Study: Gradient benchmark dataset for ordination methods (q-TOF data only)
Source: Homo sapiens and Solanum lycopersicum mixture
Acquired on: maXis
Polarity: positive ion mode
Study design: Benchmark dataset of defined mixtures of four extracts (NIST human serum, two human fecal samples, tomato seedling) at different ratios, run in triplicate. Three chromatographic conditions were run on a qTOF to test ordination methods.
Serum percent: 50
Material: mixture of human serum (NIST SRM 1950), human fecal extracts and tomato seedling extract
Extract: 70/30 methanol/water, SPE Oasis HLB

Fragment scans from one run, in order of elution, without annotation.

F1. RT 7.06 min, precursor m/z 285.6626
216.979 [553]
198.968 [203]
190.962 [467]
184.074 [1000]
180.957 [166]
172.951 [288]
149.009 [307]
124.999 [187]
112.992 [166]
104.106 [440]

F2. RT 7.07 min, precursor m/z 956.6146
519.333 [43]
518.316 [41]
497.344 [275]
496.338 [1000]
478.330 [91]
313.291 [21]
185.074 [22]
184.072 [442]
105.113 [25]
104.107 [168]

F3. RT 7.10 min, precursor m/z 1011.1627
1011.150 [25]
926.517 [22]
519.324 [183]
518.321 [1000]
515.312 [29]
510.356 [50]
496.339 [23]
460.251 [65]
459.248 [370]
104.106 [341]

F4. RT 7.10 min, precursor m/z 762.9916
519.322 [68]
518.322 [279]
515.310 [53]
510.353 [55]
496.344 [64]
478.331 [131]
459.249 [413]
313.275 [93]
184.074 [161]
104.106 [1000]

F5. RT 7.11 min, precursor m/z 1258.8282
1014.654 [90]
1013.652 [245]
1011.140 [88]
1010.648 [91]
519.324 [184]
518.321 [863]
510.357 [182]
496.340 [151]
459.247 [197]
104.106 [1000]

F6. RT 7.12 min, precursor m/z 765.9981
519.320 [181]
518.323 [663]
496.338 [173]
478.325 [151]
460.251 [175]
459.247 [950]
313.275 [131]
184.073 [216]
146.982 [84]
104.105 [1000]

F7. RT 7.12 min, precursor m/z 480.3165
340.292 [162]
339.290 [1000]
335.260 [79]
308.293 [91]
153.127 [54]
149.131 [60]
149.002 [64]
121.101 [135]
107.084 [58]
95.086 [98]

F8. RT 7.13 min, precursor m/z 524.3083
496.337 [90]
496.235 [104]
494.243 [112]
478.326 [156]
314.030 [93]
274.038 [79]
240.097 [78]
184.073 [1000]
104.105 [111]
86.095 [93]

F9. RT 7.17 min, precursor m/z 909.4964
748.414 [283]
682.343 [339]
681.351 [1000]
632.260 [301]
622.036 [292]
416.355 [287]
335.259 [292]
285.094 [283]
237.164 [222]
104.106 [491]

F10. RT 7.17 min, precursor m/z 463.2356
385.293 [127]
335.256 [374]
285.100 [1000]
267.089 [230]
183.039 [277]
155.010 [423]
135.118 [176]
127.014 [136]
119.083 [148]
98.982 [224]

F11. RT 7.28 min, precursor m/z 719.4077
492.261 [196]
491.262 [1000]
470.207 [84]
469.203 [326]
307.222 [136]
285.102 [142]
251.124 [106]
243.079 [67]
149.135 [59]
85.029 [58]

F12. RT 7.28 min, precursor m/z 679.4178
661.397 [172]
517.353 [467]
308.229 [218]
307.227 [1000]
285.171 [155]
285.103 [293]
267.161 [200]
267.090 [193]
211.131 [741]
193.123 [605]

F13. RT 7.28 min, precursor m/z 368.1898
303.115 [57]
287.110 [56]
286.106 [142]
285.102 [1000]
268.093 [46]
267.090 [441]
250.085 [49]
249.079 [102]
121.100 [75]
98.975 [53]

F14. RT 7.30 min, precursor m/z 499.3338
337.273 [103]
313.277 [38]
263.242 [39]
245.222 [38]
185.076 [80]
184.072 [1000]
127.039 [38]
124.997 [52]
121.103 [45]
104.105 [115]

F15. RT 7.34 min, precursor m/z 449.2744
338.278 [207]
337.274 [1000]
263.237 [93]
169.024 [217]
161.131 [84]
135.117 [79]
112.999 [526]
109.101 [114]
107.087 [97]
95.084 [115]

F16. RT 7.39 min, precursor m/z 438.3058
346.796 [54]
339.225 [79]
337.208 [83]
312.261 [116]
301.094 [67]
284.296 [230]
267.289 [249]
266.285 [1000]
131.081 [63]
121.098 [85]

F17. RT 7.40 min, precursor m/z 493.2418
461.205 [40]
313.268 [44]
212.996 [47]
184.073 [1000]
184.035 [52]
156.965 [222]
125.000 [49]
104.107 [85]
104.089 [49]
98.985 [34]

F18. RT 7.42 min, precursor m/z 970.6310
544.335 [50]
524.368 [52]
524.278 [27]
523.357 [268]
522.359 [1000]
504.343 [65]
496.340 [27]
184.072 [406]
136.070 [36]
104.106 [276]

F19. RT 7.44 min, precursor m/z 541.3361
504.345 [102]
504.276 [42]
486.272 [81]
485.266 [1000]
357.230 [44]
339.287 [194]
184.074 [53]
146.982 [182]
104.106 [380]
104.083 [37]

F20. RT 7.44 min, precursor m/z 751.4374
522.354 [207]
503.231 [184]
501.229 [416]
492.263 [293]
491.264 [1000]
485.263 [170]
283.151 [337]
184.070 [193]
147.117 [186]
104.107 [749]

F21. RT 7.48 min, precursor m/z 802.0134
622.037 [68]
545.349 [82]
544.336 [195]
522.354 [97]
486.265 [137]
485.265 [472]
339.295 [93]
184.075 [162]
105.109 [63]
104.106 [1000]

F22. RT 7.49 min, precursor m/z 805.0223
545.338 [153]
544.340 [488]
523.353 [86]
505.347 [81]
504.344 [110]
486.263 [115]
485.262 [804]
184.071 [122]
121.101 [79]
104.106 [1000]

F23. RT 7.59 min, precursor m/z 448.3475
338.276 [211]
337.273 [588]
312.259 [76]
263.242 [100]
187.037 [73]
169.026 [1000]
125.095 [78]
112.998 [996]
107.087 [91]
95.085 [156]

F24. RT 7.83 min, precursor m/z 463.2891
338.278 [216]
337.272 [1000]
183.039 [137]
155.008 [131]
147.117 [61]
127.014 [110]
109.100 [107]
107.086 [79]
98.983 [168]
95.085 [114]

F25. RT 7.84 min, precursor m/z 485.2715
485.264 [374]
338.281 [255]
337.273 [875]
223.031 [127]
148.997 [1000]
135.115 [116]
119.087 [106]
109.101 [150]
95.087 [92]
93.068 [88]

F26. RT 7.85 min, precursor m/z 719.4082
717.381 [1000]
519.285 [140]
492.268 [79]
491.262 [322]
469.217 [66]
467.192 [71]
441.169 [247]
333.243 [66]
281.183 [103]
249.106 [143]

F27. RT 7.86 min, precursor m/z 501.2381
483.216 [108]
473.201 [155]
337.205 [729]
319.194 [147]
257.009 [193]
238.999 [138]
237.007 [110]
218.995 [1000]
200.983 [423]
190.962 [123]

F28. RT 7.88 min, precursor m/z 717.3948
492.290 [98]
491.265 [1000]
491.195 [94]
469.196 [120]
467.193 [292]
307.226 [108]
251.131 [107]
249.110 [484]
185.134 [99]
185.038 [173]

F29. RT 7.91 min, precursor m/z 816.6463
799.624 [261]
553.540 [426]
402.285 [261]
337.275 [430]
255.215 [1000]
239.237 [521]
161.133 [326]
147.119 [428]
145.050 [265]
95.084 [305]

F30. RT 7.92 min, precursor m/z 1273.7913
1273.785 [1000]
816.627 [103]
417.348 [109]
416.347 [327]
416.317 [113]
402.290 [135]
401.291 [533]
398.339 [260]
273.222 [167]
239.233 [247]
